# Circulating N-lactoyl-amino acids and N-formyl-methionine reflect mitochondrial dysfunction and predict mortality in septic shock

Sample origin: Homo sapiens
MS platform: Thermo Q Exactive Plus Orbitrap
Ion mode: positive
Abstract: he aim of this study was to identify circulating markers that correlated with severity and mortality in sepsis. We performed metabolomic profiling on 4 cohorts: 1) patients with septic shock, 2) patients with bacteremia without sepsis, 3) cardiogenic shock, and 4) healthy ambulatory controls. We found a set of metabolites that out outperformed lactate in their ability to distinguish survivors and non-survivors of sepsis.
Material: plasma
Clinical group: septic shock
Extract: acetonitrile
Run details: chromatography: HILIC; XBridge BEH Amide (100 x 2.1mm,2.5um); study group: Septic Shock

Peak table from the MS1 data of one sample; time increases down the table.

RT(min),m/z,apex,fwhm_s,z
1.60,215.175,3.3e5,5,-
1.60,718.537,3.3e5,7,-
1.60,720.587,2.6e5,8,-
1.60,760.511,2.1e5,7,-
1.60,84.506,1.9e5,10,-
1.60,170.081,1.5e5,8,-
1.62,809.651,1.8e6,5,1
1.62,430.243,1.7e6,5,1
1.62,673.528,1.5e6,5,1
1.62,727.575,1.3e6,5,-
1.62,689.559,1.2e6,3,1
1.62,785.650,1.0e6,6,1
1.62,757.621,9.7e5,6,-
1.62,783.636,9.5e5,5,1
1.62,78.173,8.9e5,5,-
1.62,904.590,8.2e5,5,1
1.62,105.033,7.8e5,3,-
1.62,396.311,6.9e5,6,-
1.62,168.102,6.0e5,5,-
1.62,72.081,6.0e5,9,-
1.62,472.218,5.6e5,5,-
1.62,627.535,5.1e5,5,1
1.62,77.553,5.1e5,5,-
1.62,91.054,4.5e5,6,-
1.62,319.191,4.3e5,3,-
1.62,807.634,4.1e5,5,-
1.62,422.326,4.1e5,3,-
1.62,118.065,4.0e5,7,-
1.62,781.621,3.7e5,5,-
1.62,755.606,3.7e5,5,-
1.62,196.016,3.7e5,5,-
1.62,78.285,3.6e5,5,-
1.62,533.181,3.4e5,6,-
1.62,338.136,3.3e5,8,-
1.62,675.270,3.0e5,5,-
1.62,880.590,3.0e5,5,-
1.62,256.300,3.0e5,7,-
1.62,78.061,3.0e5,5,-
1.62,777.583,2.9e5,5,-
1.62,420.228,2.9e5,3,-
1.62,140.071,2.7e5,9,-
1.62,81.064,2.6e5,5,-
1.62,223.112,2.5e5,3,-
1.62,281.107,2.3e5,6,-
1.62,312.043,2.3e5,3,-
1.62,725.558,2.2e5,5,-
1.62,207.149,2.0e5,6,-
1.62,516.155,1.9e5,5,-
1.62,198.032,1.8e5,3,-
1.62,717.559,1.6e5,8,-
1.62,852.561,1.6e5,5,-
1.62,90.183,1.4e5,5,-
1.62,384.311,1.3e5,7,-
1.62,753.590,1.3e5,6,-
1.62,748.580,1.3e5,9,-
1.64,151.099,1.7e6,6,-
1.64,394.295,6.6e5,6,-
1.64,333.181,6.2e5,11,1
1.64,366.104,3.4e5,6,-
1.64,374.208,3.0e5,8,-
1.64,136.076,2.8e5,9,-
1.64,190.144,2.5e5,9,-
1.64,274.069,2.3e5,5,-
1.64,298.144,2.1e5,7,-
1.66,365.232,1.7e6,6,1
1.66,372.311,1.1e6,6,1
1.66,179.037,3.4e5,5,-
1.66,816.622,3.2e5,8,1
1.66,201.160,3.1e5,6,-
1.66,199.001,2.4e5,47,-
1.66,572.371,2.3e5,6,-
1.66,209.103,2.0e5,8,-
1.66,818.637,1.9e5,8,-
1.66,506.361,1.8e5,8,-
1.66,166.053,1.8e5,9,-
1.66,292.121,1.4e5,8,-
1.66,181.034,1.3e5,5,-
1.66,464.283,1.3e5,6,-
1.68,326.211,1.6e6,6,1
1.68,184.060,1.4e6,13,-
1.68,480.345,1.3e6,6,1
1.68,570.356,1.0e6,5,1
1.68,583.255,7.2e5,5,1
1.68,299.139,5.7e5,6,1
1.68,268.100,4.9e5,5,-
1.68,550.387,4.3e5,6,-
1.68,392.279,3.6e5,5,-
1.68,308.118,3.2e5,7,-
1.68,200.111,3.0e5,7,-
1.68,294.185,2.8e5,6,-
1.68,436.306,2.3e5,5,-
1.68,124.043,2.2e5,9,-
1.68,300.217,1.9e5,4,-
1.68,164.071,1.8e5,11,-
1.68,128.107,1.4e5,12,-
1.70,548.371,4.3e5,5,-
1.70,358.295,3.2e5,5,-
1.70,132.044,2.8e5,13,-
1.70,300.134,1.8e5,9,-
1.70,167.070,1.2e5,12,-
